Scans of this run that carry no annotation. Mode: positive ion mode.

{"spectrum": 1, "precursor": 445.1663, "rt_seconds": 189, "masses": [109.0256,109.1005,153.0585,167.0654,171.1010,181.0540,269.0543,275.0685,290.8962,291.1949,300.1899,305.1508,306.1590,343.9075,347.1707,352.6655,359.1867,369.1548,371.1566,375.1552,379.1077,381.2013,405.0229,410.0490,412.2834,426.0987,428.1180,429.1911,443.0089,443.2335,443.3716], "heights": [22.7,15.8,11.8,11.5,15.8,11.5,10.5,19.7,14.2,18.2,11.0,13.7,16.5,15.8,9.1,12.9,16.6,8.7,11.0,15.3,8.7,9.6,15.6,8.9,11.7,11.2,12.5,17.3,10.5,100.0,16.3]}

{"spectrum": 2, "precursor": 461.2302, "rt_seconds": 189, "masses": [89.0608,109.0271,131.0748,133.0841,153.0565,153.0904,173.0743,177.1121,195.1180,203.0217,217.1048,221.1337,239.1502,261.1286,262.1347,283.1769,285.1346,305.1577,307.6732,327.2021,328.2062,330.1646,349.1863,371.2253,373.1836,391.1938,393.2095,393.8546,395.1992,401.4489,431.1888,435.2237,437.2354,441.1529,448.6606,461.2361], "heights": [43.9,38.3,22.5,37.6,36.2,20.7,29.8,29.8,38.8,17.4,60.1,32.6,36.9,100.0,40.9,22.3,21.4,42.7,17.6,19.5,18.3,18.6,97.2,21.8,30.0,32.8,89.6,17.2,19.5,17.9,17.2,24.9,49.7,17.2,19.9,34.0]}

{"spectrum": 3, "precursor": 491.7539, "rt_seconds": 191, "masses": [109.0265,133.0837,133.1124,153.0532,173.0773,177.1119,189.0415,195.1224,217.1023,218.1109,233.0714,239.1456,243.1239,261.1306,262.1331,277.0947,283.1742,284.1719,285.1282,305.1572,327.2007,329.1616,347.1742,349.1861,365.1453,391.2044,392.2062,393.2081,435.2233,436.2294,437.2375,467.2444,469.2295,475.2300,479.2473,480.2451], "heights": [33.5,28.9,16.7,50.9,34.2,31.4,23.9,46.9,66.0,19.6,29.1,21.3,21.7,85.3,16.4,37.4,37.3,20.2,30.5,82.2,37.6,24.6,27.6,100.0,16.8,27.0,24.3,37.9,26.1,16.5,39.7,30.8,18.7,19.2,37.7,25.9]}

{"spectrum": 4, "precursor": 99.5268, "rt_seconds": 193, "masses": [79.0180,80.9896,97.0256], "heights": [23.7,16.1,100.0]}

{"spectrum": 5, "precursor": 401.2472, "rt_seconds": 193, "masses": [89.0583,133.0865,134.1019,166.0883,173.0771,175.1064,177.1113,181.0490,189.0441,196.0863,206.0477,207.0518,210.1156,219.0523,219.1110,221.1352,232.1309,233.0677,240.1120,251.8474,254.1432,254.9909,265.1620,276.1580,279.9450,284.1360,327.2032,347.1488,350.1250,381.1877,382.1952,384.2440,385.7424,393.2430,395.2225,399.3645], "heights": [96.3,100.0,15.1,32.2,16.4,14.9,53.3,47.6,20.1,20.0,15.6,16.2,18.4,19.5,20.5,33.0,26.7,17.4,52.3,18.8,33.5,17.9,15.6,17.9,15.4,33.2,23.9,18.9,21.3,18.1,16.4,29.3,14.9,22.7,44.5,16.1]}

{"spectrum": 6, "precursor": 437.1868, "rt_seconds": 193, "masses": [125.0594,133.0888,167.0689,182.0432,189.0446,207.0515,233.0712,237.0644,240.1187,252.0826,255.0783,277.0960,280.1443,296.1222,305.3677,307.1765,321.1207,338.4070,350.0811,387.8696,390.1701,392.1837,393.1356,393.2021,402.9607,403.2148,403.7124,404.2119,413.1276,414.1962,414.4136,414.7006,415.2036,415.6884,420.0694,435.2348], "heights": [17.6,12.6,14.5,13.6,33.0,34.4,50.0,16.9,22.1,29.9,12.9,43.1,12.8,17.4,13.6,14.7,19.9,16.6,14.8,14.1,13.8,22.7,13.0,18.2,13.6,45.6,33.4,22.9,20.4,100.0,14.7,89.3,52.6,14.5,12.9,19.7]}

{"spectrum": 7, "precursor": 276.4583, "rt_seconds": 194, "masses": [139.0799,167.0217,167.1019,178.0657,180.8703,207.0483,212.9193,216.9461,218.8591,228.1232,232.1736,233.0649,240.1081,244.0948,245.9048,246.7716,252.9595,257.2221,257.2502,259.0786], "heights": [85.8,85.8,24.8,95.6,35.4,57.5,85.8,69.9,31.9,72.5,42.5,52.2,66.4,64.6,82.3,15.9,58.4,100.0,70.8,39.8]}

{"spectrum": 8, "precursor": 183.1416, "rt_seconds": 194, "masses": [100.0758,111.9630,113.9619,124.0341,141.9696,154.9549,156.1357,157.1449,159.9673,162.0169,177.9827,179.1106], "heights": [17.7,15.3,5.9,5.2,8.4,11.4,100.0,19.8,14.6,10.0,12.4,10.9]}

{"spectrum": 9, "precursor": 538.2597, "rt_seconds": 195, "masses": [89.0600,119.0552,131.0688,133.0837,175.0882,180.0870,182.0732,187.1320,193.0841,227.1146,261.1265,275.9987,298.0032,305.1605,331.7126,339.1008,349.1855,359.1519,361.1852,366.0582,383.1200,393.2146,415.2594,421.2075,422.1264,429.0039,439.9994,478.9602,483.2922,495.2076,508.2188,521.2194,526.3150,526.9930,535.2661,535.7642], "heights": [47.9,34.9,34.9,79.7,47.9,44.4,54.3,42.7,37.9,39.2,73.3,43.5,47.4,79.3,43.1,36.2,60.4,35.4,45.3,40.9,34.1,72.8,33.2,38.8,34.5,32.8,36.2,37.9,38.8,38.8,45.7,43.1,32.8,39.2,100.0,85.4]}

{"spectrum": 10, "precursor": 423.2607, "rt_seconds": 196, "masses": [87.0416,89.0584,131.0711,133.0849,161.1209,177.1113,183.0839,188.1058,189.0435,207.0553,210.1180,218.0984,221.1382,222.1390,232.1302,233.0694,240.1102,243.1560,249.1193,276.1547,277.0916,283.1736,284.1385,303.1057,309.1884,321.1234,327.2025,353.2053,403.2100,403.7127,406.2487,406.7478,414.7567,415.2599,417.2411,417.7381], "heights": [5.7,58.1,6.3,100.0,4.8,61.7,5.2,14.6,8.0,8.9,17.9,7.6,17.6,7.2,25.5,8.2,6.6,5.1,5.8,8.7,8.8,9.3,6.7,6.8,9.8,10.0,12.8,6.3,11.8,8.8,29.6,8.9,15.3,5.1,24.3,18.2]}

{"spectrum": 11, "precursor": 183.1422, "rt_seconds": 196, "masses": [84.9613,89.9439,100.0757,106.0373,156.1366,159.9693,160.9659,161.1006,166.0130,173.0735,177.9790,179.1077,179.9838], "heights": [7.5,8.4,10.4,9.7,100.0,22.9,8.3,10.3,10.3,10.4,8.4,6.9,8.6]}

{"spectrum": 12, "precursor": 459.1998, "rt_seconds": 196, "masses": [89.0572,174.0699,181.0492,185.0780,188.1076,189.0426,207.0500,222.0768,225.0627,229.1021,233.0703,234.0704,235.0706,251.0794,260.0882,277.0968,302.1966,304.1349,305.7920,321.1234,326.1512,348.6745,392.1779,392.6835,414.1982,425.2190,425.7283,426.2256,428.2315,436.2112,436.3146,436.7133,437.2167,448.1145,456.2262,457.1416], "heights": [14.3,6.0,7.6,7.0,6.2,8.1,12.2,5.7,6.8,6.9,46.6,8.4,7.3,23.3,8.9,10.1,6.1,7.8,5.5,8.1,6.4,5.8,6.6,7.0,9.0,63.1,23.5,17.2,9.5,100.0,6.1,25.5,11.4,11.3,6.0,11.3]}

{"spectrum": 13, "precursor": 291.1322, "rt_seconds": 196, "masses": [89.0578,160.0538,168.9738,181.0315,189.0486,218.1002,223.0446,233.0703,233.1640,245.1755,246.2584,249.1254,262.1272,265.2655,273.1006,277.0933,283.0636], "heights": [10.5,29.3,22.0,17.1,13.2,18.8,13.5,100.0,28.6,17.6,8.6,12.2,24.0,4.4,15.9,29.3,16.4]}

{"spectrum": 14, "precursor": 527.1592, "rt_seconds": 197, "masses": [181.0487,182.0524,185.0798,199.0579,325.0919,343.1032], "heights": [100.0,9.8,23.7,8.8,8.1,15.7]}

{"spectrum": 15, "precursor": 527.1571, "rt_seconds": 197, "masses": [181.0488,182.0512,185.0812,199.0602,325.0900,343.1024], "heights": [100.0,10.4,24.3,10.2,6.9,15.1]}

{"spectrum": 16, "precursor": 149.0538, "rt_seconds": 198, "masses": [105.0327,118.9890,123.0600,128.0706], "heights": [100.0,15.0,11.0,35.3]}

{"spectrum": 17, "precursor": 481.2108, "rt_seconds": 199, "masses": [151.0387,189.0426,207.0542,210.0547,233.0710,238.0933,251.0790,252.0864,259.0786,277.0951,278.0928,298.1486,304.1112,308.1365,313.0945,321.1202,348.1516,365.1450,392.1844,409.1750,414.2075,414.6978,436.2022,436.7127,437.7112,447.2333,447.7341,449.2368,450.2578,458.2254,458.7285,459.2243,459.7255], "heights": [12.4,7.4,4.5,4.2,15.4,4.0,18.4,5.5,6.3,12.6,5.0,5.0,4.1,4.7,6.5,4.1,5.4,7.3,5.0,4.5,5.7,5.2,5.9,10.4,4.2,41.5,23.0,5.0,4.1,100.0,46.1,18.8,5.4]}

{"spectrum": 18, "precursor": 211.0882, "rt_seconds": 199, "masses": [105.0321,149.0648,176.9858,193.1225], "heights": [10.9,100.0,51.9,41.8]}

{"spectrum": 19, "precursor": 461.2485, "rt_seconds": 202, "masses": [89.0586,90.0622,131.0713,133.0850,134.0885,144.0749,166.0876,175.0972,177.1114,178.1145,188.1025,210.1149,221.1370,232.1299,239.1478,254.1416,265.1637,283.1767,327.2021,397.2396,450.2753], "heights": [67.0,4.1,5.2,100.0,9.5,9.6,13.8,8.6,56.5,7.7,21.3,10.5,12.9,9.8,6.6,5.6,4.8,13.0,6.1,4.2,5.6]}

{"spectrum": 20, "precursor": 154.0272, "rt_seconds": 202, "masses": [97.9894,116.0011,131.9770,151.0389], "heights": [20.6,32.4,18.4,100.0]}

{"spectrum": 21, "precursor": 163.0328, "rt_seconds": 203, "masses": [84.9580,97.9910,116.0003,134.0090,143.9976,151.0375], "heights": [14.3,20.0,31.1,7.8,26.4,100.0]}

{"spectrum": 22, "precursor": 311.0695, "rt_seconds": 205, "masses": [92.0496,108.0435,154.0605,155.0692,156.0110,156.0760,157.0773,173.0545,218.0225,219.0256,230.0783,245.1015,246.1054], "heights": [7.1,24.0,5.0,4.2,70.3,100.0,6.8,5.4,22.1,4.0,9.3,27.4,4.3]}

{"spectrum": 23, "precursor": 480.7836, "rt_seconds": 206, "masses": [89.0627,117.0884,133.0844,134.0905,144.0773,151.0951,177.1083,211.0905,215.1224,223.0652,231.1358,237.1348,261.0706,271.1003,309.1977,314.8486,320.0766,328.1274,353.1485,371.1043,379.1275,385.1953,393.2216,406.8120,417.8083,425.6693,441.2189,442.2583,453.9993,458.1414,461.0894,464.2123,464.8712,465.2430,467.2726,475.2704], "heights": [50.4,34.3,100.0,37.3,36.9,29.5,80.6,51.5,28.4,31.0,29.5,36.2,30.6,32.1,40.3,30.2,29.5,30.6,31.0,40.7,28.7,41.4,28.7,35.8,38.8,42.9,36.6,35.4,29.9,38.4,30.6,39.2,36.6,40.3,35.4,36.2]}

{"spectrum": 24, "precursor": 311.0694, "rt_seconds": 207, "masses": [92.0480,108.0435,155.0667,156.0110,156.0761,157.0778,218.0201,219.0252,230.0797,236.0359,245.1039,246.1029], "heights": [9.2,27.5,8.7,56.9,100.0,9.7,23.0,4.6,7.4,5.9,26.4,5.8]}

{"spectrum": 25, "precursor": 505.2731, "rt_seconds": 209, "masses": [133.0833,142.0892,177.0218,177.1057,178.1117,181.0417,210.0561,220.1312,225.0748,230.1510,239.1488,251.0737,277.0983,290.1994,297.1072,311.0919,338.7569,342.2450,358.0151,363.2338,370.0854,378.2277,388.8864,389.8464,392.2704,395.4832,405.1165,455.4926,457.1821,457.3029,458.8602,461.1386,474.3010,486.9748,488.2951,503.2695], "heights": [100.0,31.6,28.2,35.0,19.9,30.4,33.4,44.0,27.4,47.0,22.6,25.6,36.8,34.2,24.4,30.4,49.2,29.0,18.8,29.0,36.8,19.9,39.5,41.0,33.8,24.4,18.4,31.6,26.7,23.3,22.6,24.8,36.1,19.5,25.9,19.9]}

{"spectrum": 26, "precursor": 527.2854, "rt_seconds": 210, "masses": [89.0587,131.0701,133.0844,134.0910,166.0895,175.0981,177.1108,188.1032,210.1166,221.1361,230.1556,232.1261,239.1470,243.1513,283.1745,309.1929,327.1965,381.0922,441.2593,516.8221], "heights": [56.0,4.6,100.0,8.5,4.9,7.9,34.6,13.4,7.3,10.6,4.7,12.0,7.7,10.4,5.3,5.9,5.1,4.1,4.1,5.0]}

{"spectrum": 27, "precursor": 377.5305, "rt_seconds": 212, "masses": [89.0572,131.0624,133.0871,137.0570,152.0591,177.1102,188.1028,190.0934,204.7640,207.0523,233.0667,243.0259,246.0885,248.7932,271.1286,277.0975,278.8333,284.1366,293.1391,299.0401,303.1122,305.8527,318.8732,327.2093,332.8852,340.8676,365.1468,371.8621,375.2078], "heights": [95.8,27.5,65.5,53.1,100.0,35.5,31.1,30.8,33.7,48.7,57.3,26.2,27.2,39.1,35.0,74.6,25.7,32.6,38.3,33.4,71.2,27.5,30.8,38.9,25.7,39.1,29.5,35.7,27.2]}

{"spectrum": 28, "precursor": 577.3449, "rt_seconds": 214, "masses": [89.0587,133.0845,156.0958,164.1149,177.1107,177.1508,199.0918,215.0556,219.1300,221.1585,222.1524,233.0662,239.1505,240.0737,245.1481,278.0950,283.1764,305.1617,320.1814,321.1173,331.1669,335.0812,347.1635,359.1782,391.1979,438.2279,478.9688,481.2874,494.9205,523.2714,549.8262,568.8489,571.3302,572.3478], "heights": [55.8,100.0,10.7,8.7,70.2,9.2,11.8,9.4,9.8,9.8,9.7,11.6,11.3,11.3,10.4,13.0,17.1,10.0,14.0,13.2,14.0,10.9,9.1,11.3,16.3,10.5,9.1,12.0,9.5,8.7,9.8,26.3,52.9,9.7]}

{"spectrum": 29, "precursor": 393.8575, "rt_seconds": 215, "masses": [89.0584,124.0782,133.0849,144.0777,146.0928,155.1035,164.1075,168.1063,175.0899,177.1134,188.0997,199.1251,221.1373,239.1502,240.1079,251.0786,265.1628,277.0937,283.1746,284.1768,327.2028,371.2238], "heights": [54.7,6.4,100.0,4.1,12.6,4.1,6.8,6.2,6.7,40.5,10.7,8.1,17.7,11.0,4.7,6.6,4.6,4.5,20.8,5.5,6.0,4.8]}

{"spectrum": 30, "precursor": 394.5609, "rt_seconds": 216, "masses": [87.0486,87.0594,89.0573,107.0712,131.0650,133.0842,142.1221,145.0456,155.0990,164.0994,175.0942,177.0883,177.1111,178.1093,188.1021,191.1221,195.1189,199.1255,219.1104,221.1383,227.1118,238.1390,239.1481,265.1654,278.0414,281.1801,283.1745,284.1766,298.1702,327.2012,357.8491,359.1783,360.3207,363.0902,380.1252,392.1743], "heights": [9.2,6.9,71.2,8.6,7.2,100.0,5.9,6.4,11.9,8.6,5.9,6.8,75.2,6.3,22.8,8.2,6.5,7.8,7.0,13.4,6.1,5.4,15.9,6.4,6.8,6.5,5.6,5.4,6.0,10.8,6.9,5.2,7.2,6.9,6.1,6.0]}

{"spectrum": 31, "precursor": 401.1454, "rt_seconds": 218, "masses": [160.0875,167.0663,182.0989,192.0784,202.1111,217.0972,219.1779,243.1222,244.0719,247.0747,248.0809,250.0637,255.0860,268.0692,276.0789,280.1025,282.1002,293.0847,296.1057,299.0829,307.0939,315.0850,316.0907,325.1025,330.1194,331.1122,336.1039,337.1118,339.1276,346.1461,353.0951,368.1259,372.1920,383.1470,385.1444,399.2237], "heights": [7.8,14.2,6.7,7.1,6.9,8.8,7.1,6.7,6.7,7.5,7.1,11.4,8.0,7.0,10.2,7.4,7.3,9.2,6.7,6.3,13.3,20.1,12.6,8.5,18.8,7.6,9.7,10.2,11.6,6.9,8.7,11.9,8.9,100.0,7.1,6.5]}

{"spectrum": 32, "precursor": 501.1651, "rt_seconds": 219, "masses": [441.1500,442.1552,443.1564], "heights": [100.0,15.7,10.3]}

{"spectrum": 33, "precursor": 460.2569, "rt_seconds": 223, "masses": [89.0587,117.0855,124.0786,131.0587,133.0853,139.0532,144.0760,152.0669,177.1103,179.0950,195.1193,196.0854,210.1141,221.1378,232.1303,233.7855,236.8624,251.0838,254.1434,279.8141,283.1765,371.2350,375.1935,393.2069,397.2461,437.2292,438.2580], "heights": [64.1,5.5,5.4,6.6,100.0,5.3,13.5,6.1,33.0,5.9,6.0,6.2,19.5,13.3,17.9,5.7,5.9,6.0,9.9,5.7,16.4,7.0,9.4,6.1,6.9,8.3,6.4]}

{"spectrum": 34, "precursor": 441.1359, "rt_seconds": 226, "masses": [138.0609,167.1595,168.1325,175.0076,183.1166,211.1004,214.0755,229.0892,237.0119,239.1273,271.0823,279.0678,279.1002,295.0924,297.8070,314.0464,369.0301,378.0125,382.6806,383.2345,406.0993,406.9924,421.2415,424.4307,433.5314,436.4843,439.1850,439.2233,439.2753], "heights": [53.4,44.6,7.4,8.8,11.3,27.0,42.2,52.0,32.8,27.0,45.6,19.6,8.8,32.8,27.9,20.6,33.8,11.3,36.8,58.8,28.4,40.2,34.8,54.4,52.0,18.1,32.4,46.6,100.0]}

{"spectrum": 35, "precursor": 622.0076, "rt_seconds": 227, "masses": [133.0968,149.0565,166.9604,171.1249,189.1168,208.9633,210.1541,215.0019,232.9138,242.9246,246.9249,252.9218,267.9379,287.9390,288.1624,302.0889,308.9460,329.1367,354.9482,360.9553,370.0992,393.9725,403.0529,413.9651,417.1557,455.9872,468.8031,477.9827,521.0776,540.0099,541.6229,558.0181,594.1932,597.3412,597.4092,607.3992], "heights": [40.0,51.6,43.7,38.9,51.6,68.9,37.4,70.5,50.0,37.4,64.2,38.4,44.2,37.4,48.4,47.4,42.1,68.4,38.9,45.8,46.8,73.2,61.6,40.0,53.7,42.6,56.3,77.9,37.9,100.0,47.4,42.6,46.3,40.5,47.9,47.4]}

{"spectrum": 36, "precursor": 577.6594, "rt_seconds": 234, "masses": [89.0588,117.0883,124.0786,133.0849,151.0392,159.0991,167.0997,175.0919,177.1146,183.0994,199.1260,210.1108,221.1360,239.1532,264.1555,308.1084,309.1888,319.9268,327.2027,327.2341,349.1073,355.2348,363.2134,374.1287,397.9075,417.1561,442.3154,461.0911,466.6624,500.8848,527.2672,528.8047,537.1721,552.7693,560.3087,573.3370], "heights": [72.6,82.1,25.8,100.0,23.4,20.3,23.6,39.6,81.2,20.3,30.1,30.8,68.5,34.1,22.0,21.7,26.5,26.2,25.8,27.9,19.8,29.3,23.4,20.3,23.1,25.5,24.3,30.3,20.5,21.0,20.3,22.4,23.1,20.0,27.9,22.0]}

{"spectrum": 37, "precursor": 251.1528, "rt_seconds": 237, "masses": [105.9094,188.9210,216.9209,224.7514,229.9976,233.1502,234.9277,234.9517,236.9553,244.0836], "heights": [5.1,25.2,16.1,5.9,16.7,26.0,23.4,100.0,25.7,29.9]}

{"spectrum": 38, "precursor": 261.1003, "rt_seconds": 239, "masses": [149.0107,190.0104,230.9352,242.9173,243.0133,252.8835], "heights": [93.1,20.4,92.0,100.0,81.8,46.6]}

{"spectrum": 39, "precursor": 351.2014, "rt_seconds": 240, "masses": [101.0579,109.0485,149.0576,197.1531,225.1594,235.1323,249.1525,254.8745,277.8976,296.3410,303.2398,312.7645,313.2253,321.9104,334.9106,336.8892,349.1890,349.2479], "heights": [17.4,14.2,29.7,15.9,16.7,15.7,20.5,22.5,26.8,22.5,9.7,9.2,5.3,18.4,10.1,29.5,100.0,25.1]}

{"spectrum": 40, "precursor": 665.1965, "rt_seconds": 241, "masses": [117.0880,119.0894,133.0672,145.0976,165.1272,176.1203,264.0167,267.0539,301.8458,310.1916,313.0996,317.9848,323.0837,347.2235,360.8621,365.1895,395.0779,402.0511,415.1019,425.1123,428.1880,432.1282,440.1400,444.7202,446.1721,459.7601,463.1345,469.2531,548.1679,554.8079,563.0347,586.2318,595.3955,635.6899,649.7323,663.3400], "heights": [34.4,40.5,52.4,27.8,44.5,31.7,30.8,32.2,31.3,33.9,33.0,32.6,29.5,32.6,43.6,28.6,39.6,29.5,35.3,39.6,30.4,40.5,100.0,38.8,38.8,57.3,30.4,37.9,31.7,32.2,35.7,28.6,49.8,70.0,48.5,64.8]}

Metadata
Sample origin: Homo sapiens
Acquired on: maXis
Material: facial skin swab
Extract: ethanol-water 1:1
Method: C18 reverse phase, ESI positive, maXis
Clinical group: healthy
Data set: Shiseido skin samples
Repository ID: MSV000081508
